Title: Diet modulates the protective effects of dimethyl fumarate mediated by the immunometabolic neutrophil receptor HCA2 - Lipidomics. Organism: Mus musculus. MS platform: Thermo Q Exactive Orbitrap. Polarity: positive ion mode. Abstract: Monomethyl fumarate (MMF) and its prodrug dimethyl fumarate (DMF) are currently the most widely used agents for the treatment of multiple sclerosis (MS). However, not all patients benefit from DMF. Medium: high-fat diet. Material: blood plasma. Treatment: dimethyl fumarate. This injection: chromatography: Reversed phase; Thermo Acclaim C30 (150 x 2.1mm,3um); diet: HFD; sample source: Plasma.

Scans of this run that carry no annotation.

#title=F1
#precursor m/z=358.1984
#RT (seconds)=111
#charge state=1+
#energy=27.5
85.029 100
91.953 79
99.045 62
131.019 46
171.202 41
181.882 46
200.827 38
203.896 39
305.711 51

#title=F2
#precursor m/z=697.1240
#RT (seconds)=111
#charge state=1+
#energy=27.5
89.060 94
91.954 100
139.082 41
183.944 43
286.091 47
473.152 40
622.063 42

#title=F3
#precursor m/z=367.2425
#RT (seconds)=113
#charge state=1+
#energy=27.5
91.949 5
91.954 4
238.031 3
367.247 100

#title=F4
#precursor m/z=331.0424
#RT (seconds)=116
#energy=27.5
165.139 49
243.065 100
287.056 73
305.070 60

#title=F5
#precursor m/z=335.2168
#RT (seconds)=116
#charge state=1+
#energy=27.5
91.953 1
335.220 100

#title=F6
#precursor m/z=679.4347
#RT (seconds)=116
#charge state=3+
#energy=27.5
153.249 2
162.786 2
172.651 2
174.027 2
175.293 3
212.646 3
228.845 2
326.252 3
456.341 3
679.442 100
720.426 3
1030.977 4

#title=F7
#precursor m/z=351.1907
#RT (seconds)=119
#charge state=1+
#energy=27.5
91.950 100
110.929 30
204.858 30
235.040 30
239.171 29
239.195 32
307.025 46

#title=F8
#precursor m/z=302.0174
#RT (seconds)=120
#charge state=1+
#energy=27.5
91.950 30
112.100 100
130.967 19
215.761 18

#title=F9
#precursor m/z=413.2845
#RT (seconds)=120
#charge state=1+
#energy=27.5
91.950 4
153.972 3
213.250 3
237.107 10
353.028 8
384.139 3
413.289 100

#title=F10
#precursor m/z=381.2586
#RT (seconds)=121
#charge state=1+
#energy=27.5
55.982 2
65.903 2
66.075 2
91.952 5
160.946 2
173.159 3
183.779 3
199.992 3
322.358 3
379.669 2
381.262 100

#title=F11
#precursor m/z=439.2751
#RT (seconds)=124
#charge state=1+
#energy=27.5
219.175 100
221.111 28
439.280 10

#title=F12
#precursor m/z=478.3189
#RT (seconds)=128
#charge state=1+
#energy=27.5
81.002 1
91.951 2
92.906 1
478.324 100

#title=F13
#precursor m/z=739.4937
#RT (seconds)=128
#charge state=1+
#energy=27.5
76.045 6
89.060 28
91.953 7
121.056 6
129.843 6
133.086 15
164.191 6
248.141 7
353.229 10
409.254 10
469.019 6
739.499 100

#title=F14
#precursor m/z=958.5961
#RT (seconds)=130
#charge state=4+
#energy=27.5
309.280 100
328.755 49
365.187 51
374.993 52
421.266 48
486.400 57
487.451 50
672.252 51
1868.363 77
2274.016 62
3219.681 75

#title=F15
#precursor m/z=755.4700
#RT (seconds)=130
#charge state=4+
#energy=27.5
229.083 7
273.900 6
274.098 5
309.285 6
509.255 9
621.729 9
636.465 8
755.476 100
784.188 8
1290.907 10

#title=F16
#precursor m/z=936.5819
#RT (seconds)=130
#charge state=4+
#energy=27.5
258.169 43
307.265 56
309.281 100
360.151 58
409.551 55
1232.342 76
1445.400 73
1795.211 73
2361.628 99
3705.160 78

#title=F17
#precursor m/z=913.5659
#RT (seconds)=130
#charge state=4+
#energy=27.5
283.178 73
309.282 100
451.016 59
574.350 74
581.416 68
2980.039 97

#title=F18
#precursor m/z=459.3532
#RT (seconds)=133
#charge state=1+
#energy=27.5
51.039 4
91.949 5
91.954 11
220.178 7
221.181 6
312.743 5
393.749 4
459.357 100

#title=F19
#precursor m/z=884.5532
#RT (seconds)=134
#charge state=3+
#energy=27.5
264.995 40
283.176 45
285.285 43
309.279 100
509.139 78
570.070 64

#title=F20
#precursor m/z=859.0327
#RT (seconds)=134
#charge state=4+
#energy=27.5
294.641 50
309.281 100
378.196 55
691.994 77
1138.335 76
2655.067 97

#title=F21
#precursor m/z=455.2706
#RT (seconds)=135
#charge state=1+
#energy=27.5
120.081 24
219.175 100
237.106 16
455.274 9

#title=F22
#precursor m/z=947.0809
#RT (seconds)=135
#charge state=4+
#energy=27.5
307.265 64
309.279 100
320.635 49
412.877 55
1595.483 71
2111.789 84

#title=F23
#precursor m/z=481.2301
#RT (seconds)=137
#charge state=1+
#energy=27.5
91.951 19
114.068 6
146.026 6
146.982 56
184.074 9
231.101 6
335.259 8
421.151 7
481.235 100

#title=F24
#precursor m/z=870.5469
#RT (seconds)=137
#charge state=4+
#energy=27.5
283.176 20
307.264 34
309.279 100
327.203 24
390.267 16
459.281 20
599.613 20
798.187 26
1964.070 26

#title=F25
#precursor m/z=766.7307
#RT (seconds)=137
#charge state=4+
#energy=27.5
233.314 50
239.149 43
259.254 46
307.265 80
309.280 100
496.151 63
508.992 52
509.169 74
697.150 62

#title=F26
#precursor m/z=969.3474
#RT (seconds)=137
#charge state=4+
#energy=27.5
291.926 33
309.280 100
487.712 49
493.943 39
551.307 41
583.896 51
670.342 48
943.100 47
2422.890 59
3467.715 71

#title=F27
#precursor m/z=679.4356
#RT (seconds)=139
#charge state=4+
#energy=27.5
606.836 12
679.442 100

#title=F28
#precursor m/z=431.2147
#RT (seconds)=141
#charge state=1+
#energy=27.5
91.948 20
91.954 27
97.986 10
146.982 71
285.244 52
431.219 100

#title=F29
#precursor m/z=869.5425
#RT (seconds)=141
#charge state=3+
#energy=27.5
193.673 23
204.649 24
205.091 29
207.045 30
265.685 35
281.249 47
307.263 65
309.280 100
340.248 31
383.480 39
542.836 38
643.590 38
899.836 46

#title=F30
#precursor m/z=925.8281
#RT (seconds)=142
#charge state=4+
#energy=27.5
309.279 100
311.786 23
327.571 25
364.026 24
1043.818 28
1162.787 32
1665.992 29
2502.750 35
2542.776 33
2631.490 37

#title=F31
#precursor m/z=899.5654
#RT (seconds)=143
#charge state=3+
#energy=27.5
281.250 20
307.263 24
309.280 100
415.253 21
490.032 20
643.763 22
721.274 19
1120.962 20
2661.732 23

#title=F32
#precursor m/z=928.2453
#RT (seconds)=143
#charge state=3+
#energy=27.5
283.178 49
302.342 38
307.263 100
309.280 70
320.511 41
841.443 46
871.556 52
1678.388 63
2207.026 63

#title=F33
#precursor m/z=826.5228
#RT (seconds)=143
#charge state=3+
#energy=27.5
177.112 56
264.316 13
281.248 22
283.176 15
307.265 25
309.281 100
310.283 24
327.202 21

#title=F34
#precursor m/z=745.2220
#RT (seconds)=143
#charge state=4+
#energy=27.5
307.265 34
309.280 100
403.132 29
446.500 29
1298.454 34
1335.985 37
1527.152 36
2456.359 52

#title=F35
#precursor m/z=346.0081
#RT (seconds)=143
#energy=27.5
55.071 26
63.940 26
85.049 29
91.951 58
232.062 73
302.031 100

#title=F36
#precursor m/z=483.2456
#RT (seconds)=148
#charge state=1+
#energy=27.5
91.953 6
146.982 45
184.074 100
185.077 25
337.275 18

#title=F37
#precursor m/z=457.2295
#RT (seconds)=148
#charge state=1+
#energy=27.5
62.889 23
91.949 68
139.067 21
146.982 67
181.065 23
311.259 46
359.850 21
457.233 100

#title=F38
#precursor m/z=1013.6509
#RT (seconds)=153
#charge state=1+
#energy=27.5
86.097 4
104.107 44
184.074 100
476.314 5
494.326 19
520.341 11

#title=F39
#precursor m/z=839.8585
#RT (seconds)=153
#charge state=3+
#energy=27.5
177.112 57
182.822 21
217.274 24
305.963 23
307.264 100
309.279 68
316.375 21
371.229 34
439.547 25
504.377 28
566.956 24
597.363 27
1165.390 30
1471.796 34

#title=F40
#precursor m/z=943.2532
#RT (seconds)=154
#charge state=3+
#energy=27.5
246.938 16
283.174 29
307.265 55
309.278 100
311.954 19
420.308 21
424.347 49
1703.745 36
2628.881 34

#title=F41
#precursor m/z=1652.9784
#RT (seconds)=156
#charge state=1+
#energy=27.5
128.144 9
129.440 8
144.240 10
193.518 10
222.239 13
348.484 12
365.976 14
507.249 100
508.255 29
566.328 40
567.327 16
679.282 14
681.191 19
836.058 14

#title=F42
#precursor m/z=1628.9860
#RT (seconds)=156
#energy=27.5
146.982 7
483.250 58
507.250 100
542.323 27
566.323 43
809.616 4
1277.188 4

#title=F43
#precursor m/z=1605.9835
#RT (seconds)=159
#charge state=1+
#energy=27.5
146.983 9
483.250 100
484.253 28
507.250 55
508.252 18
542.324 66
543.327 19
566.324 26
567.329 9

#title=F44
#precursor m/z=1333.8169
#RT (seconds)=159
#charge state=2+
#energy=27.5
483.250 100
484.253 16
507.249 29
508.255 6
542.324 95
543.328 15
566.325 20
567.326 5

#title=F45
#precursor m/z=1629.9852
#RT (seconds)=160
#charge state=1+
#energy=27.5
113.756 6
113.793 7
113.927 6
117.225 8
121.626 6
142.960 7
146.765 8
152.028 8
224.836 9
250.318 11
388.732 14
483.251 41
484.252 19
507.252 100
508.254 30
516.092 12
542.325 27
543.327 13
566.327 32
567.327 19
959.988 15

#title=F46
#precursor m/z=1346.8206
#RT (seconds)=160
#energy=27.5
104.107 100
105.111 6
146.982 6
483.251 37
484.253 13
485.258 5
507.254 22
508.252 14
542.321 18
543.328 11
566.321 11
700.456 5

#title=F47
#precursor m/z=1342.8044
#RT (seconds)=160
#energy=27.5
104.107 100
105.111 4
184.074 8
458.867 4
483.250 7
558.300 4
701.606 4
1065.282 4
1096.984 5

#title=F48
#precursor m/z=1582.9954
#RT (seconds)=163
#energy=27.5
146.982 9
184.074 30
483.249 100
484.253 55
485.256 14
502.331 4
520.341 28
542.324 62
543.327 41
544.333 21

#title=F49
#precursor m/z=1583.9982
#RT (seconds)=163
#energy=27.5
146.982 9
169.560 5
184.074 77
208.024 4
231.485 4
290.178 5
299.494 5
308.587 5
428.799 6
483.250 100
484.254 67
485.259 20
502.333 9
520.342 49
521.345 21
526.339 6
542.324 65
543.327 44
544.337 43
545.341 14
647.511 6

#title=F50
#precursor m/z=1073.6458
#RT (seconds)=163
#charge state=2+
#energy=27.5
197.435 5
309.279 5
483.250 100
491.264 5
503.354 5
507.250 35
542.325 65
543.327 7
566.326 19
852.924 5
879.201 5
940.012 7
972.987 7
1108.856 6
1487.589 7

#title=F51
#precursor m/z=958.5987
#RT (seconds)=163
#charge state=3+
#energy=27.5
221.139 4
239.150 4
283.178 5
283.263 5
307.265 10
309.280 100
310.284 19
327.203 7
371.229 10
415.257 6
433.421 4
509.625 4
1177.098 5
1310.368 5
1811.070 6
1889.917 6

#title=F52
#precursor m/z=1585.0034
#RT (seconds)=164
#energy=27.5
146.982 8
184.074 62
225.513 8
483.251 100
484.255 41
485.258 21
507.250 23
520.342 40
542.324 59
543.328 34
544.339 22
957.359 16

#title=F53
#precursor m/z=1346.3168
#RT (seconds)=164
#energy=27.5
102.002 6
104.107 100
146.982 10
172.043 6
184.075 7
195.970 8
197.111 7
225.077 7
247.056 7
483.249 60
484.254 19
507.248 16
508.256 8
542.320 24
567.322 9
584.579 7
602.911 7
876.961 8
999.345 10

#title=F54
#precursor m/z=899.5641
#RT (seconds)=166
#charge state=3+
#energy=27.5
199.097 5
221.139 5
239.150 5
283.177 6
307.264 9
309.280 100
310.283 16
327.203 7
371.231 5
375.202 5
415.255 5

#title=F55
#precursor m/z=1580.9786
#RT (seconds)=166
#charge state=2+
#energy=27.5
483.250 73
542.324 100
1061.670 8

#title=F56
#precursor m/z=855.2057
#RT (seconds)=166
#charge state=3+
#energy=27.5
177.113 28
239.149 7
283.176 9
283.265 5
307.264 7
309.280 100
310.283 18
327.202 7
331.176 5
371.231 7
375.200 4
415.256 7

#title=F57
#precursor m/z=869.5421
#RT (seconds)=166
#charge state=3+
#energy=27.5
181.087 7
195.123 7
199.097 7
221.139 9
239.150 13
243.124 10
269.605 6
282.031 6
283.177 13
307.263 46
308.266 8
309.280 100
310.285 7
349.275 7
371.229 13
373.189 8
418.099 7
623.079 7
980.177 7
1013.087 8
1544.801 8

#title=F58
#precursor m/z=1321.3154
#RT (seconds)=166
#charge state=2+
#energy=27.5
310.284 4
483.250 100
542.323 97
543.329 5
612.718 4
1061.674 6
1108.495 4
1255.554 5
1363.208 5
2089.042 5

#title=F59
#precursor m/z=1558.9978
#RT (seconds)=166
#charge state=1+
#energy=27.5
115.974 6
125.248 8
160.454 8
184.074 70
196.185 10
220.230 10
258.300 10
266.900 11
415.568 12
483.252 23
502.332 18
520.342 100

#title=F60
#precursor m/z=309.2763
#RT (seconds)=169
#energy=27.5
91.952 83
163.213 35
224.975 41
233.013 38
309.281 100

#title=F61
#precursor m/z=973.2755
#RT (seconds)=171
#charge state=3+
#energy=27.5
309.279 100
309.314 5
310.282 25
327.205 4
415.255 6
507.282 5
566.206 4
2834.403 6

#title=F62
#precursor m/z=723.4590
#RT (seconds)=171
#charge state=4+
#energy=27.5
221.138 4
239.149 5
283.175 6
283.264 17
309.280 100
310.283 19
331.177 4
371.233 4
411.043 5
419.468 4
459.281 5
501.742 4
509.972 5
764.408 4
829.994 5
1341.707 6
2278.333 6
2717.147 7

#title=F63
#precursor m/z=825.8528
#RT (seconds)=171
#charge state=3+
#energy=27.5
175.096 4
177.113 25
195.123 5
199.096 4
221.139 5
239.150 8
283.176 8
287.149 5
307.264 11
309.279 100
310.283 9
327.202 5
331.175 5
459.285 4
1665.729 5
